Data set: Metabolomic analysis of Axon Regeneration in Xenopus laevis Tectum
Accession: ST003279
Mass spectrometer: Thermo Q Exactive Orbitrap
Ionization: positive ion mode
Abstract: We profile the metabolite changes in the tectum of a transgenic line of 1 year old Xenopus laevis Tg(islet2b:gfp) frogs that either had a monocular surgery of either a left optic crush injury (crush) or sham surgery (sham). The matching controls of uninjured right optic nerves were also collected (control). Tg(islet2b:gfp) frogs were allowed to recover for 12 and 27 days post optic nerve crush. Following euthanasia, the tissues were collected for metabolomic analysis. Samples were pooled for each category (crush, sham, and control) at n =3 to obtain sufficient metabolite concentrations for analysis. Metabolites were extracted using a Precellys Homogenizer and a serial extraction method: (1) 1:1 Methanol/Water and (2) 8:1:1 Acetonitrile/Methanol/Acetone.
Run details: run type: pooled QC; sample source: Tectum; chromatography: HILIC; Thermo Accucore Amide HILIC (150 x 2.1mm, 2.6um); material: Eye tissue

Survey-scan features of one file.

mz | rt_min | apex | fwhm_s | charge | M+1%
114.1278 | 12.42 | 1.0e5 | 4 | - | -
268.2111 | 12.42 | 9.5e4 | 4 | - | -
277.1134 | 12.42 | 9.5e4 | 4 | 1 | 22
139.1227 | 12.42 | 9.4e4 | 4 | - | -
251.1847 | 12.42 | 8.8e4 | 4 | - | -
581.3645 | 12.42 | 8.7e4 | 4 | 1 | 30
228.2681 | 12.42 | 8.7e4 | 4 | - | -
167.0125 | 12.42 | 8.3e4 | 6 | - | -
270.3148 | 12.42 | 8.3e4 | 4 | 1 | 15
141.1383 | 12.42 | 8.2e4 | 4 | - | -
278.2319 | 12.42 | 8.2e4 | 4 | - | -
226.0116 | 12.42 | 8.2e4 | 6 | - | -
664.4613 | 12.42 | 8.2e4 | 4 | 1 | 45
114.0663 | 12.42 | 8.0e4 | 4 | - | -
158.1536 | 12.42 | 7.8e4 | 4 | - | -
199.0007 | 12.42 | 7.7e4 | 5 | - | -
342.3358 | 12.42 | 7.4e4 | 4 | 1 | 25
300.2009 | 12.42 | 7.4e4 | 4 | - | -
344.2270 | 12.42 | 7.3e4 | 4 | 1 | 18
296.2941 | 12.42 | 7.2e4 | 4 | 1 | 20
597.3385 | 12.42 | 7.2e4 | 4 | 1 | 31
449.2862 | 12.42 | 7.2e4 | 4 | 1 | 25
193.1332 | 12.42 | 7.2e4 | 4 | - | -
625.3906 | 12.42 | 7.1e4 | 4 | 1 | 28
153.1383 | 12.42 | 7.1e4 | 4 | - | -
708.4874 | 12.42 | 6.9e4 | 4 | 1 | 28
488.3568 | 12.42 | 6.8e4 | 4 | 1 | 26
213.1093 | 12.42 | 6.8e4 | 6 | - | -
212.1488 | 12.42 | 6.7e4 | 4 | - | -
393.2084 | 12.42 | 6.6e4 | 4 | - | -
227.0333 | 12.42 | 6.5e4 | 10 | - | -
641.3645 | 12.42 | 6.5e4 | 4 | 1 | 33
388.2529 | 12.42 | 6.4e4 | 4 | 1 | 20
168.1128 | 12.42 | 6.3e4 | 4 | - | -
158.9638 | 12.42 | 6.2e4 | 4 | - | -
118.0863 | 12.42 | 5.8e4 | 4 | - | -
553.3124 | 12.42 | 5.8e4 | 4 | 1 | 39
90.0917 | 12.42 | 5.8e4 | 4 | - | -
196.1441 | 12.42 | 5.8e4 | 4 | - | -
437.2347 | 12.42 | 5.7e4 | 4 | 1 | 20
271.1510 | 12.42 | 5.6e4 | 4 | - | -
173.0781 | 12.42 | 5.6e4 | 4 | - | -
205.1907 | 12.42 | 5.6e4 | 4 | - | -
341.2653 | 12.42 | 5.6e4 | 5 | - | -
127.1229 | 12.42 | 5.6e4 | 4 | - | -
85.0765 | 12.42 | 5.5e4 | 12 | - | -
141.1019 | 12.42 | 5.5e4 | 4 | - | -
321.1303 | 12.42 | 5.4e4 | 4 | 1 | 28
169.1332 | 12.42 | 5.4e4 | 4 | - | -
150.1275 | 12.42 | 5.3e4 | 4 | - | -
685.3907 | 12.42 | 5.3e4 | 4 | - | -
348.3252 | 12.42 | 5.3e4 | 4 | - | -
365.1564 | 12.42 | 5.3e4 | 4 | - | -
227.1248 | 12.42 | 5.3e4 | 8 | - | -
330.3146 | 12.42 | 5.2e4 | 4 | - | -
169.1696 | 12.42 | 5.2e4 | 4 | - | -
136.1118 | 12.42 | 5.1e4 | 4 | - | -
205.0790 | 12.42 | 5.1e4 | 5 | - | -
312.2888 | 12.42 | 5.0e4 | 5 | - | -
326.3773 | 12.42 | 4.8e4 | 4 | - | -
233.2007 | 12.42 | 4.8e4 | 4 | - | -
355.2809 | 12.42 | 4.8e4 | 8 | - | -
409.1824 | 12.42 | 4.7e4 | 4 | - | -
374.3408 | 12.42 | 4.7e4 | 4 | - | -
132.0030 | 12.42 | 4.7e4 | 4 | - | -
444.3308 | 12.42 | 4.7e4 | 4 | - | -
302.2836 | 12.42 | 4.6e4 | 4 | - | -
509.2863 | 12.42 | 4.6e4 | 4 | - | -
425.2862 | 12.42 | 4.6e4 | 4 | - | -
122.0964 | 12.42 | 4.5e4 | 4 | - | -
315.1771 | 12.42 | 4.5e4 | 4 | - | -
94.0655 | 12.42 | 4.5e4 | 5 | - | -
106.0653 | 12.42 | 4.5e4 | 5 | - | -
368.4241 | 12.42 | 4.5e4 | 4 | - | -
318.2784 | 12.42 | 4.5e4 | 4 | - | -
301.1613 | 12.42 | 4.5e4 | 5 | - | -
669.4167 | 12.42 | 4.4e4 | 4 | 1 | 45
210.1331 | 12.42 | 4.4e4 | 5 | - | -
195.1223 | 12.42 | 4.3e4 | 5 | - | -
294.9383 | 12.42 | 4.2e4 | 5 | - | -
752.5136 | 12.42 | 4.2e4 | 4 | 1 | 33
157.1696 | 12.42 | 4.1e4 | 5 | - | -
148.9931 | 12.42 | 4.1e4 | 8 | - | -
257.1353 | 12.42 | 4.1e4 | 6 | - | -
342.1010 | 12.42 | 4.1e4 | 5 | - | -
108.0809 | 12.42 | 4.1e4 | 4 | - | -
432.2792 | 12.42 | 4.1e4 | 4 | - | -
122.0811 | 12.42 | 4.1e4 | 5 | - | -
166.1071 | 12.42 | 4.0e4 | 4 | - | -
387.0861 | 12.42 | 4.0e4 | 4 | - | -
242.9249 | 12.42 | 4.0e4 | 5 | - | -
587.2732 | 12.42 | 3.9e4 | 4 | - | -
233.1742 | 12.42 | 3.9e4 | 4 | - | -
129.1021 | 12.42 | 3.9e4 | 5 | - | -
138.1218 | 12.42 | 3.9e4 | 5 | - | -
405.2602 | 12.42 | 3.9e4 | 8 | - | -
121.9743 | 12.42 | 3.8e4 | 10 | - | -
277.1041 | 12.42 | 3.8e4 | 4 | - | -
291.2157 | 12.42 | 3.8e4 | 4 | - | -
116.1434 | 12.42 | 3.8e4 | 4 | - | -
354.2839 | 12.42 | 3.7e4 | 4 | - | -
481.2608 | 12.42 | 3.7e4 | 4 | - | -
285.3273 | 12.42 | 3.6e4 | 8 | - | -
90.9769 | 12.42 | 3.6e4 | 7 | - | -
371.0913 | 12.42 | 3.6e4 | 4 | - | -
270.2785 | 12.42 | 3.5e4 | 4 | - | -
101.1076 | 12.42 | 3.5e4 | 13 | - | -
124.0756 | 12.42 | 3.5e4 | 4 | - | -
133.0758 | 12.42 | 3.4e4 | 4 | - | -
155.1540 | 12.42 | 3.4e4 | 4 | - | -
215.9829 | 12.42 | 3.3e4 | 10 | - | -
97.0400 | 12.42 | 3.3e4 | 10 | - | -
327.2496 | 12.42 | 3.2e4 | 7 | - | -
285.2894 | 12.42 | 3.2e4 | 4 | - | -
129.1385 | 12.42 | 3.2e4 | 5 | - | -
314.3043 | 12.42 | 3.2e4 | 4 | - | -
476.3054 | 12.42 | 3.2e4 | 4 | - | -
87.0921 | 12.42 | 3.2e4 | 4 | - | -
259.1146 | 12.42 | 3.1e4 | 6 | - | -
229.1405 | 12.42 | 3.1e4 | 8 | - | -
516.3880 | 12.42 | 3.1e4 | 4 | - | -
178.1223 | 12.42 | 3.1e4 | 4 | - | -
200.9962 | 12.42 | 3.1e4 | 7 | - | -
289.1404 | 12.42 | 3.0e4 | 5 | - | -
391.1924 | 12.42 | 3.0e4 | 5 | - | -
301.0746 | 12.42 | 3.0e4 | 5 | - | -
320.2940 | 12.42 | 3.0e4 | 4 | - | -
160.1329 | 12.42 | 3.0e4 | 5 | - | -
472.3622 | 12.42 | 2.9e4 | 4 | - | -
109.0762 | 12.42 | 2.9e4 | 5 | - | -
280.2993 | 12.42 | 2.9e4 | 4 | - | -
326.2527 | 12.42 | 2.9e4 | 4 | - | -
362.9253 | 12.42 | 2.9e4 | 5 | - | -
245.0989 | 12.42 | 2.8e4 | 8 | - | -
259.1510 | 12.42 | 2.8e4 | 12 | - | -
497.2343 | 12.42 | 2.8e4 | 5 | - | -
254.2836 | 12.42 | 2.8e4 | 4 | - | -
350.3255 | 12.42 | 2.7e4 | 4 | - | -
328.2320 | 12.42 | 2.7e4 | 4 | - | -
120.0808 | 12.42 | 2.7e4 | 4 | - | -
312.3616 | 12.42 | 2.7e4 | 4 | - | -
388.3926 | 12.42 | 2.7e4 | 5 | - | -
453.2086 | 12.42 | 2.6e4 | 4 | - | -
144.1381 | 12.42 | 2.6e4 | 5 | - | -
271.2736 | 12.42 | 2.6e4 | 7 | - | -
120.1019 | 12.42 | 2.6e4 | 5 | - | -
222.0545 | 12.42 | 2.6e4 | 10 | - | -
128.1433 | 12.42 | 2.6e4 | 5 | - | -
183.1619 | 12.42 | 2.6e4 | 4 | - | -
329.1714 | 12.42 | 2.5e4 | 3 | - | -
245.1353 | 12.42 | 2.5e4 | 10 | - | -
241.0489 | 12.43 | 3.0e4 | 8 | - | -
313.1975 | 12.49 | 4.6e5 | 3 | 1 | 20
79.9902 | 12.49 | 4.5e5 | 3 | - | -
304.2989 | 12.49 | 4.2e5 | 4 | 1 | 24
256.2990 | 12.49 | 4.2e5 | 4 | 1 | 16
298.3095 | 12.49 | 3.9e5 | 4 | 1 | 21
255.1559 | 12.49 | 3.5e5 | 3 | - | -
215.1248 | 12.49 | 3.2e5 | 4 | 1 | 9
111.0917 | 12.49 | 3.2e5 | 3 | 1 | 9
279.0925 | 12.49 | 3.1e5 | 4 | - | -
75.1003 | 12.49 | 3.1e5 | 4 | - | -
352.1813 | 12.49 | 3.0e5 | 4 | 1 | 24
217.1041 | 12.49 | 2.7e5 | 3 | - | -
203.1749 | 12.49 | 2.6e5 | 4 | 1 | 9
282.3147 | 12.49 | 2.5e5 | 4 | 1 | 19
118.1226 | 12.49 | 2.3e5 | 4 | - | -
104.1090 | 12.49 | 2.3e5 | 9 | - | -
261.1301 | 12.49 | 2.0e5 | 3 | - | -
100.1123 | 12.49 | 1.9e5 | 4 | - | -
106.0458 | 12.49 | 1.8e5 | 3 | - | -
167.1538 | 12.49 | 1.7e5 | 4 | - | -
196.2055 | 12.49 | 1.7e5 | 4 | 1 | 14
360.3612 | 12.49 | 1.7e5 | 4 | 1 | 25
95.0607 | 12.49 | 1.6e5 | 3 | - | -
324.1501 | 12.49 | 1.6e5 | 4 | - | -
300.3252 | 12.49 | 1.6e5 | 4 | 1 | 25
308.2421 | 12.49 | 1.6e5 | 4 | - | -
146.1172 | 12.49 | 1.6e5 | 4 | - | -
97.0763 | 12.49 | 1.6e5 | 3 | - | -
337.1453 | 12.49 | 1.5e5 | 3 | - | -
305.1561 | 12.49 | 1.5e5 | 3 | - | -
263.0881 | 12.49 | 1.4e5 | 4 | - | -
116.1070 | 12.49 | 1.4e5 | 4 | - | -
125.1072 | 12.49 | 1.3e5 | 4 | - | -
202.1796 | 12.49 | 1.3e5 | 3 | - | -
81.0452 | 12.49 | 1.2e5 | 3 | - | -
353.1442 | 12.49 | 1.2e5 | 4 | 1 | 34
182.1899 | 12.49 | 1.2e5 | 4 | - | -
74.0718 | 12.49 | 1.1e5 | 3 | - | -
103.0949 | 12.49 | 1.1e5 | 3 | - | -
126.1276 | 12.49 | 1.1e5 | 4 | - | -
331.2080 | 12.49 | 1.1e5 | 3 | - | -
130.1588 | 12.49 | 1.0e5 | 4 | - | -
208.0388 | 12.49 | 1.0e5 | 4 | - | -
226.9508 | 12.49 | 9.5e4 | 3 | - | -
123.0790 | 12.49 | 9.4e4 | 4 | - | -
106.0864 | 12.49 | 9.4e4 | 4 | - | -
222.1694 | 12.49 | 9.3e4 | 4 | - | -
349.1822 | 12.49 | 9.2e4 | 3 | 1 | 18
